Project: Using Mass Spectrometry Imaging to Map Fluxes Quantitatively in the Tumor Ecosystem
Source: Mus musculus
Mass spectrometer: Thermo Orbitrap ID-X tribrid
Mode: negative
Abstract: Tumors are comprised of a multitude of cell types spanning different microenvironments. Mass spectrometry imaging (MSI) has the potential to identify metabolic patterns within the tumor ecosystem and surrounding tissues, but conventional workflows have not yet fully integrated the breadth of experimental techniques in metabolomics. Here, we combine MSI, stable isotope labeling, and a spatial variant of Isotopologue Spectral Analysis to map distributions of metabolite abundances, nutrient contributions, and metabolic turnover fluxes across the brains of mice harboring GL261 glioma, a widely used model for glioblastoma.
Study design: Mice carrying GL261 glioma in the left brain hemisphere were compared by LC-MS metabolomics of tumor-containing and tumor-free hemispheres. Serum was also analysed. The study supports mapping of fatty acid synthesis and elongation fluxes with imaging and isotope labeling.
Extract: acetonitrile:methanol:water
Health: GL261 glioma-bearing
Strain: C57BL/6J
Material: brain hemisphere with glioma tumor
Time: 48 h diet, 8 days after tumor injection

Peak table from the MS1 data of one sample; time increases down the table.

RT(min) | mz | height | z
6.56 | 160.044 | 8.8e3 | -
6.56 | 74.991 | 8.5e3 | -
6.56 | 293.176 | 8.3e3 | -
6.56 | 351.095 | 8.1e3 | -
6.56 | 178.064 | 6.6e3 | -
6.56 | 93.019 | 5.7e3 | -
6.56 | 115.023 | 5.5e3 | -
6.56 | 114.047 | 5.1e3 | -
6.56 | 95.962 | 5.0e3 | -
6.56 | 115.040 | 4.0e3 | -
6.56 | 202.079 | 3.8e3 | -
6.59 | 181.058 | 3.3e4 | -
6.59 | 119.017 | 3.2e4 | -
6.59 | 283.264 | 3.0e4 | 1
6.59 | 114.020 | 2.9e4 | -
6.59 | 538.175 | 2.9e4 | -
6.59 | 542.188 | 2.7e4 | -
6.59 | 381.104 | 2.5e4 | -
6.59 | 118.014 | 2.4e4 | -
6.59 | 352.099 | 2.4e4 | -
6.59 | 541.185 | 2.2e4 | -
6.59 | 133.032 | 2.2e4 | -
6.59 | 539.178 | 2.1e4 | -
6.59 | 349.089 | 2.0e4 | -
6.59 | 102.056 | 2.0e4 | -
6.59 | 130.050 | 1.9e4 | -
6.59 | 174.034 | 1.9e4 | -
6.59 | 126.905 | 1.9e4 | -
6.59 | 540.182 | 1.7e4 | -
6.59 | 536.169 | 1.7e4 | -
6.59 | 383.111 | 1.7e4 | -
6.59 | 115.050 | 1.7e4 | -
6.59 | 376.087 | 1.7e4 | -
6.59 | 156.946 | 1.7e4 | -
6.59 | 147.066 | 1.6e4 | -
6.59 | 382.107 | 1.6e4 | -
6.59 | 228.064 | 1.5e4 | -
6.59 | 375.084 | 1.4e4 | -
6.59 | 112.040 | 1.4e4 | -
6.59 | 116.054 | 1.2e4 | -
6.59 | 196.023 | 9.8e3 | -
6.59 | 361.121 | 9.5e3 | -
6.59 | 159.040 | 9.1e3 | -
6.59 | 116.072 | 8.6e3 | -
6.59 | 121.029 | 8.0e3 | -
6.59 | 125.900 | 7.8e3 | -
6.59 | 142.051 | 7.0e3 | -
6.59 | 242.080 | 6.4e3 | -
6.62 | 117.030 | 3.8e4 | -
6.62 | 179.065 | 2.7e4 | -
6.62 | 131.054 | 2.6e4 | -
6.62 | 174.048 | 2.5e4 | -
6.62 | 116.026 | 2.2e4 | -
6.62 | 178.061 | 2.1e4 | -
6.62 | 177.056 | 1.9e4 | -
6.62 | 168.043 | 1.2e4 | -
6.62 | 180.072 | 1.1e4 | -
6.62 | 176.052 | 1.1e4 | -
6.62 | 201.039 | 1.0e4 | -
6.62 | 270.813 | 9.0e3 | -
6.62 | 74.024 | 8.5e3 | -
6.62 | 157.123 | 8.4e3 | -
6.62 | 131.035 | 7.6e3 | -
6.62 | 130.087 | 7.2e3 | -
6.62 | 73.021 | 6.6e3 | -
6.62 | 176.053 | 5.6e3 | -
6.65 | 174.036 | 3.6e4 | -
6.65 | 202.043 | 2.8e4 | -
6.65 | 119.026 | 1.8e4 | -
6.65 | 161.046 | 1.2e4 | -
6.65 | 172.958 | 1.0e4 | -
6.65 | 122.985 | 7.2e3 | -
6.65 | 116.007 | 6.0e3 | -
6.68 | 118.022 | 3.2e4 | -
6.68 | 200.036 | 8.0e3 | -
6.68 | 279.986 | 6.1e3 | -
6.68 | 148.040 | 4.4e3 | -
6.70 | 74.024 | 2.5e4 | -
6.70 | 766.109 | 1.8e4 | -
6.70 | 104.035 | 1.7e4 | -
6.70 | 177.041 | 1.6e4 | -
6.70 | 174.017 | 1.6e4 | -
6.70 | 76.039 | 9.5e3 | -
6.70 | 145.014 | 3.7e3 | -
6.70 | 80.975 | 2.5e3 | -
6.73 | 76.969 | 3.1e4 | -
6.73 | 382.550 | 1.5e4 | 2
6.73 | 385.058 | 7.4e3 | -
6.73 | 772.129 | 5.2e3 | -
6.73 | 125.900 | 4.5e3 | -
6.73 | 144.975 | 3.2e3 | -
6.76 | 75.036 | 1.7e4 | -
6.76 | 171.006 | 1.3e4 | -
6.76 | 133.014 | 6.3e3 | -
6.76 | 73.029 | 4.6e3 | -
6.76 | 217.054 | 4.2e3 | -
6.76 | 101.015 | 3.9e3 | -
6.76 | 123.037 | 3.5e3 | -
6.76 | 173.013 | 3.0e3 | -
6.76 | 189.040 | 2.3e3 | -
6.79 | 76.031 | 2.9e4 | -
6.79 | 76.039 | 2.0e4 | -
6.79 | 116.928 | 1.8e4 | -
6.79 | 75.028 | 9.1e3 | -
6.79 | 163.024 | 7.7e3 | -
6.79 | 74.033 | 7.1e3 | -
6.79 | 102.019 | 3.4e3 | -
6.79 | 230.022 | 3.4e3 | -
6.79 | 300.049 | 3.0e3 | -
6.79 | 122.033 | 2.0e3 | -
6.82 | 330.052 | 3.1e4 | -
6.82 | 329.048 | 2.5e4 | -
6.82 | 332.058 | 2.3e4 | -
6.82 | 93.001 | 2.0e4 | -
6.82 | 194.906 | 1.6e4 | -
6.82 | 95.980 | 1.5e4 | -
6.82 | 328.045 | 1.4e4 | -
6.82 | 96.977 | 1.2e4 | -
6.82 | 327.042 | 9.0e3 | -
6.82 | 148.033 | 7.8e3 | -
6.82 | 140.012 | 6.7e3 | -
6.82 | 99.926 | 6.4e3 | -
6.82 | 236.030 | 6.0e3 | -
6.82 | 77.970 | 5.8e3 | -
6.82 | 175.025 | 5.5e3 | -
6.82 | 326.039 | 5.1e3 | -
6.82 | 235.953 | 4.6e3 | -
6.82 | 233.078 | 4.1e3 | -
6.82 | 239.040 | 3.6e3 | -
6.82 | 388.014 | 3.4e3 | -
6.82 | 195.906 | 2.8e3 | -
6.82 | 191.019 | 2.7e3 | -
6.82 | 279.121 | 2.6e3 | -
6.82 | 232.925 | 2.4e3 | -
6.82 | 247.049 | 2.3e3 | -
6.82 | 308.076 | 2.2e3 | -
6.82 | 133.052 | 2.0e3 | -
6.85 | 487.099 | 2.0e4 | -
6.85 | 228.109 | 1.3e4 | -
6.85 | 166.054 | 1.2e4 | -
6.85 | 232.022 | 9.9e3 | -
6.85 | 233.025 | 9.5e3 | -
6.85 | 211.001 | 8.2e3 | -
6.85 | 216.018 | 7.8e3 | -
6.85 | 494.123 | 6.4e3 | -
6.85 | 495.126 | 5.3e3 | -
6.85 | 258.067 | 4.4e3 | -
6.85 | 282.131 | 4.4e3 | -
6.85 | 281.128 | 3.8e3 | -
6.85 | 116.046 | 3.3e3 | -
6.85 | 154.062 | 3.1e3 | -
6.85 | 80.975 | 3.0e3 | -
6.85 | 449.084 | 3.0e3 | -
6.85 | 444.068 | 2.9e3 | -
6.85 | 280.125 | 2.9e3 | -
6.85 | 205.035 | 2.8e3 | -
6.85 | 257.063 | 2.7e3 | -
6.85 | 173.009 | 2.6e3 | -
6.85 | 235.046 | 2.6e3 | -
6.85 | 270.968 | 2.4e3 | -
6.88 | 225.099 | 3.8e4 | 1
6.88 | 148.033 | 3.0e4 | -
6.88 | 75.008 | 1.3e4 | -
6.88 | 124.007 | 1.0e4 | -
6.88 | 172.958 | 8.5e3 | -
6.88 | 129.019 | 5.8e3 | -
6.88 | 493.121 | 4.0e3 | -
6.88 | 123.946 | 3.8e3 | -
6.88 | 78.967 | 3.5e3 | -
6.88 | 166.014 | 2.6e3 | -
6.88 | 143.915 | 2.3e3 | -
6.88 | 107.053 | 2.1e3 | -
6.88 | 130.023 | 2.0e3 | -
6.88 | 106.050 | 1.9e3 | -
6.88 | 146.046 | 1.7e3 | -
6.91 | 172.001 | 9.0e3 | -
6.91 | 154.947 | 8.7e3 | -
6.91 | 132.029 | 8.4e3 | -
6.91 | 131.082 | 6.5e3 | -
6.91 | 100.986 | 5.0e3 | -
6.91 | 168.991 | 4.7e3 | -
6.91 | 496.132 | 4.7e3 | -
6.91 | 131.026 | 3.9e3 | -
6.91 | 307.114 | 2.5e3 | -
6.91 | 256.060 | 2.3e3 | -
6.91 | 234.923 | 2.1e3 | -
6.94 | 75.009 | 3.3e4 | -
6.94 | 568.099 | 2.5e4 | 1
6.94 | 567.096 | 1.3e4 | -
6.94 | 562.079 | 1.1e4 | -
6.94 | 561.076 | 1.0e4 | -
6.94 | 566.092 | 9.1e3 | 1
6.94 | 570.106 | 8.0e3 | 1
6.94 | 154.996 | 6.0e3 | -
6.94 | 149.027 | 4.8e3 | -
6.94 | 281.037 | 3.6e3 | -
6.94 | 121.041 | 3.4e3 | -
6.94 | 258.039 | 3.2e3 | -
6.94 | 92.025 | 2.7e3 | -
6.94 | 585.063 | 2.7e3 | -
6.94 | 278.528 | 2.3e3 | -
6.94 | 96.985 | 2.3e3 | -
6.94 | 133.022 | 2.1e3 | -
6.94 | 162.982 | 1.9e3 | -
6.94 | 133.007 | 1.7e3 | -
6.97 | 116.928 | 2.0e4 | -
6.97 | 89.024 | 1.8e4 | -
6.97 | 568.094 | 1.1e4 | -
6.97 | 131.083 | 1.0e4 | 1
6.97 | 174.088 | 9.0e3 | -
6.97 | 148.024 | 8.2e3 | -
6.97 | 564.081 | 7.4e3 | -
6.97 | 232.940 | 7.4e3 | -
6.97 | 566.088 | 6.8e3 | -
6.97 | 175.092 | 5.3e3 | -
6.97 | 105.936 | 4.9e3 | -
6.97 | 85.029 | 4.1e3 | -
6.97 | 580.048 | 2.4e3 | -
6.97 | 116.035 | 2.2e3 | -
6.97 | 90.971 | 2.0e3 | -
7.00 | 267.036 | 2.5e4 | 1
7.00 | 613.100 | 1.6e4 | -
7.00 | 150.031 | 1.4e4 | -
7.00 | 149.028 | 1.2e4 | -
7.00 | 166.054 | 1.0e4 | -
7.00 | 193.035 | 9.3e3 | -
7.00 | 147.021 | 7.7e3 | -
7.00 | 278.135 | 6.7e3 | -
7.00 | 123.902 | 6.1e3 | -
7.00 | 99.926 | 5.4e3 | -
7.00 | 77.970 | 3.7e3 | -
7.00 | 306.547 | 3.3e3 | 2
7.00 | 93.019 | 3.1e3 | -
7.00 | 146.017 | 2.7e3 | -
7.00 | 306.046 | 2.4e3 | -
7.00 | 305.544 | 2.4e3 | -
7.00 | 310.560 | 2.1e3 | 2
7.00 | 151.063 | 2.1e3 | -
7.00 | 265.043 | 2.0e3 | -
7.00 | 308.052 | 1.9e3 | -
7.03 | 620.123 | 2.7e4 | -
7.03 | 619.119 | 2.5e4 | -
7.03 | 621.126 | 2.4e4 | -
7.03 | 606.076 | 2.2e4 | 1
7.03 | 612.096 | 1.9e4 | -
7.03 | 618.116 | 1.9e4 | -
7.03 | 617.113 | 1.8e4 | -
7.03 | 613.097 | 1.8e4 | -
7.03 | 622.129 | 1.7e4 | 1
7.03 | 616.109 | 1.4e4 | 1
7.03 | 280.142 | 1.0e4 | -
7.03 | 611.093 | 9.0e3 | -
7.03 | 174.946 | 7.9e3 | -
7.03 | 279.138 | 6.9e3 | -
7.03 | 145.014 | 5.8e3 | -
7.03 | 610.090 | 4.6e3 | -
7.03 | 609.087 | 4.2e3 | -
7.03 | 277.132 | 4.1e3 | -
7.03 | 334.126 | 3.7e3 | -
7.03 | 309.557 | 3.5e3 | -
7.03 | 311.094 | 3.2e3 | -
7.03 | 102.056 | 2.9e3 | -
7.03 | 310.058 | 2.7e3 | -
7.03 | 308.554 | 2.7e3 | -
7.03 | 275.125 | 2.5e3 | -
7.03 | 309.055 | 2.3e3 | -
7.03 | 302.534 | 2.2e3 | -
7.03 | 78.966 | 2.0e3 | -
7.03 | 307.550 | 2.0e3 | -
7.07 | 352.056 | 2.9e4 | -
7.07 | 614.103 | 2.6e4 | -
7.07 | 353.060 | 1.2e4 | -
7.07 | 354.063 | 9.7e3 | -
7.07 | 355.066 | 7.1e3 | -
7.07 | 351.053 | 6.4e3 | -
7.07 | 445.016 | 6.0e3 | -
7.07 | 350.050 | 5.7e3 | -
7.07 | 314.880 | 5.6e3 | -
7.07 | 243.028 | 4.5e3 | -
7.07 | 356.070 | 3.1e3 | -
7.10 | 239.115 | 1.7e4 | 1
7.10 | 158.925 | 1.7e4 | -
7.10 | 122.907 | 6.6e3 | -
7.10 | 243.129 | 5.2e3 | -
7.10 | 194.900 | 4.6e3 | -
7.10 | 414.845 | 4.2e3 | -
7.10 | 216.928 | 4.1e3 | -
7.10 | 450.035 | 3.9e3 | -
7.10 | 118.951 | 3.4e3 | -
7.10 | 242.125 | 2.8e3 | -
7.10 | 178.884 | 2.4e3 | -
7.10 | 140.917 | 2.2e3 | -
7.10 | 159.965 | 1.7e3 | -
7.13 | 98.974 | 1.1e4 | -
7.13 | 512.821 | 9.2e3 | -
7.13 | 140.009 | 6.1e3 | -
7.13 | 292.916 | 6.0e3 | -
7.13 | 78.975 | 4.1e3 | -
7.13 | 96.993 | 2.2e3 | -
7.16 | 414.848 | 7.9e3 | -
7.16 | 196.951 | 5.8e3 | -
7.16 | 335.966 | 5.8e3 | -
7.16 | 629.900 | 4.8e3 | -
7.16 | 531.917 | 4.6e3 | -
7.16 | 433.940 | 3.8e3 | -
7.16 | 281.031 | 3.6e3 | -
7.16 | 529.013 | 3.1e3 | -
7.16 | 272.934 | 2.2e3 | -
7.16 | 653.846 | 2.2e3 | -
7.16 | 97.974 | 2.0e3 | -
7.16 | 672.932 | 1.8e3 | -
7.19 | 176.933 | 2.2e4 | -
7.19 | 390.902 | 1.4e4 | -
7.19 | 512.826 | 1.2e4 | -
7.19 | 610.803 | 1.0e4 | -
7.19 | 531.923 | 9.4e3 | -
7.19 | 433.047 | 8.9e3 | -
7.19 | 219.978 | 7.1e3 | -
7.19 | 433.945 | 6.1e3 | -
7.19 | 434.050 | 5.0e3 | -
7.19 | 429.033 | 4.6e3 | -
7.19 | 488.880 | 3.9e3 | -
7.19 | 346.056 | 3.8e3 | -
7.19 | 523.996 | 3.6e3 | -
7.19 | 134.047 | 3.5e3 | -
7.19 | 574.965 | 3.4e3 | -
7.19 | 672.942 | 3.2e3 | -
7.19 | 198.918 | 3.2e3 | -
7.19 | 294.928 | 3.1e3 | -
7.19 | 292.913 | 3.0e3 | -
7.19 | 430.033 | 2.9e3 | -
7.19 | 629.891 | 2.8e3 | -
7.19 | 435.052 | 2.7e3 | -
7.19 | 651.881 | 1.9e3 | -
7.19 | 621.980 | 1.9e3 | -
7.19 | 96.962 | 1.8e3 | -
7.22 | 431.041 | 2.4e4 | 1
7.22 | 524.002 | 7.2e3 | -
7.22 | 430.038 | 6.9e3 | -
7.22 | 118.951 | 4.1e3 | -
7.22 | 427.023 | 4.1e3 | -
7.22 | 529.019 | 3.0e3 | -
7.22 | 78.976 | 2.5e3 | -
7.22 | 530.022 | 2.2e3 | -
7.22 | 178.884 | 2.1e3 | -
7.25 | 119.016 | 8.8e3 | -
7.25 | 161.044 | 3.1e3 | -
7.25 | 330.071 | 2.1e3 | -
7.28 | 156.946 | 1.7e4 | -
7.28 | 117.010 | 1.5e4 | -
7.28 | 322.045 | 6.3e3 | -
7.28 | 434.051 | 5.2e3 | -
7.28 | 78.966 | 1.9e3 | -
7.28 | 329.069 | 1.8e3 | -
7.31 | 174.947 | 2.5e4 | -
7.31 | 174.957 | 2.2e4 | -
7.31 | 116.007 | 1.8e4 | -
7.31 | 334.880 | 1.6e4 | -
7.31 | 101.024 | 1.1e4 | -
7.31 | 336.070 | 1.1e4 | -
7.31 | 197.895 | 8.5e3 | -
7.31 | 333.060 | 7.1e3 | -
7.31 | 322.045 | 5.1e3 | -
7.31 | 137.023 | 4.7e3 | -
7.31 | 178.054 | 4.6e3 | -
7.31 | 332.006 | 4.5e3 | -
7.31 | 412.884 | 3.1e3 | -
7.31 | 420.022 | 2.2e3 | -
7.31 | 198.893 | 2.2e3 | -
7.31 | 394.848 | 2.0e3 | -
7.31 | 555.860 | 2.0e3 | -
7.34 | 185.076 | 3.4e4 | -
7.34 | 161.045 | 3.0e4 | 1
7.34 | 103.039 | 2.1e4 | -
7.34 | 93.001 | 1.5e4 | -
7.34 | 225.062 | 1.3e4 | -
7.34 | 91.031 | 1.2e4 | -
7.34 | 87.009 | 1.1e4 | -
7.34 | 229.012 | 9.6e3 | -
7.34 | 216.928 | 9.3e3 | -
7.34 | 281.042 | 9.0e3 | -
7.34 | 285.019 | 7.3e3 | -
7.34 | 280.039 | 6.6e3 | -
7.34 | 96.960 | 5.9e3 | -
7.34 | 136.020 | 5.6e3 | -
7.34 | 314.906 | 4.9e3 | -
7.34 | 96.977 | 4.8e3 | -
7.34 | 282.045 | 4.7e3 | -
7.34 | 272.934 | 4.6e3 | -
7.34 | 357.000 | 4.5e3 | -
7.34 | 182.066 | 4.2e3 | -
7.34 | 223.046 | 4.1e3 | -
7.34 | 194.900 | 3.8e3 | -
7.34 | 99.009 | 3.6e3 | -
7.34 | 234.001 | 3.1e3 | -
7.34 | 235.005 | 3.0e3 | -
7.34 | 167.065 | 2.9e3 | -
7.34 | 278.031 | 2.9e3 | -
7.34 | 71.014 | 2.8e3 | -
7.34 | 357.948 | 2.7e3 | -
